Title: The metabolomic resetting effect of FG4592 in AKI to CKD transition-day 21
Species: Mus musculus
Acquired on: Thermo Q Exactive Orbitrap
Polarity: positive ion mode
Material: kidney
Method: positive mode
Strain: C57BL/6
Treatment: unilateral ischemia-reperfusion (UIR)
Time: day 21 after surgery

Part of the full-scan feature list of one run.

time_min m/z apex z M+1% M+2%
1.51 190.1 2.7e6 - - -
1.51 276.1 2.5e6 1 17 -
1.51 258.1 2.4e6 - - -
1.51 323.1 2.4e6 1 29 -
1.51 166.1 1.7e6 - - -
1.51 198.1 1.5e6 - - -
1.51 136.1 8.3e5 - - -
1.51 142.1 6.8e5 - - -
1.51 111.1 6.8e5 - - -
1.51 209.1 5.7e5 - - -
1.51 183.1 5.3e5 - - -
1.51 238.1 5.2e5 - - -
1.51 167.1 5.0e5 - - -
1.51 286.1 4.2e5 - - -
1.51 181.1 4.1e5 - - -
1.51 249.1 3.7e5 - - -
1.51 208.1 3.5e5 - - -
1.53 128.1 3.4e6 1 18 -
1.53 284.1 2.8e6 - - -
1.53 264.1 2.6e6 - - -
1.53 240.1 2.2e6 - - -
1.53 255.1 2.1e6 - - -
1.53 326.1 2.0e6 - - -
1.53 296.1 1.9e6 - - -
1.53 342.1 1.9e6 - - -
1.53 176.1 1.6e6 - - -
1.53 171.1 1.5e6 - - -
1.53 290.1 1.1e6 - - -
1.53 298.1 1.1e6 - - -
1.53 308.1 7.9e5 - - -
1.53 111.1 6.4e5 - - -
1.53 173.0 4.3e5 - - -
1.53 97.0 4.1e5 - - -
1.53 246.1 3.8e5 - - -
1.56 203.1 3.4e6 - - -
1.56 266.1 3.0e6 1 21 -
1.56 137.0 2.9e6 - - -
1.56 142.0 2.6e6 - - -
1.56 370.1 1.4e6 - - -
1.56 247.1 6.8e5 - - -
